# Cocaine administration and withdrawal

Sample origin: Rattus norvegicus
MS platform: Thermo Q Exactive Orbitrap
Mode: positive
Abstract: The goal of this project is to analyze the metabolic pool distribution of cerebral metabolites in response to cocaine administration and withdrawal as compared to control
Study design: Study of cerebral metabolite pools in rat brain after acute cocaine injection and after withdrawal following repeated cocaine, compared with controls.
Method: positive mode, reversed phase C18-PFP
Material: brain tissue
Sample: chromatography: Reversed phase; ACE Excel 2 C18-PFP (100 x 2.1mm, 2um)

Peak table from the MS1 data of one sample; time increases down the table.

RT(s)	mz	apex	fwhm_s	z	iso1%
281	604.7	3.7e4	2	-	-
281	583.9	3.6e4	2	-	-
281	261.2	3.6e4	3	-	-
281	270.4	3.4e4	2	-	-
281	589.3	2.6e4	2	-	-
281	601.7	3.7e4	3	-	-
281	208.6	3.2e4	4	-	-
281	594.9	3.0e4	2	-	-
282	603.1	8.4e4	2	-	-
282	611.7	4.4e4	3	-	-
282	598.1	3.8e4	1	-	-
282	620.5	5.3e4	2	-	-
282	612.1	5.0e4	3	-	-
283	621.3	5.8e4	3	-	-
283	622.6	5.3e4	3	-	-
283	629.5	5.2e4	3	-	-
283	520.7	4.8e4	4	-	-
283	527.9	4.7e4	3	1	38
283	535.9	4.6e4	3	1	49
283	240.2	3.7e4	5	-	-
283	630.6	3.7e4	2	1	62
283	617.4	3.3e4	3	-	-
283	260.1	3.2e4	3	-	-
283	522.9	3.1e4	2	-	-
283	626.3	2.9e4	1	-	-
283	516.0	2.8e4	3	-	-
283	782.2	2.7e4	2	-	-
283	536.4	4.9e4	4	1	46
283	638.3	4.4e4	2	1	56
283	520.9	3.6e4	2	-	-
283	635.0	3.3e4	3	-	-
283	525.1	3.1e4	3	-	-
283	535.4	4.1e4	3	-	-
283	539.6	3.5e4	1	-	-
283	541.0	3.1e4	3	-	-
283	648.9	3.0e4	3	1	52
283	804.4	2.7e4	3	-	-
284	549.8	5.1e4	4	-	-
284	379.2	5.1e4	2	1	19
284	401.4	5.1e4	2	-	-
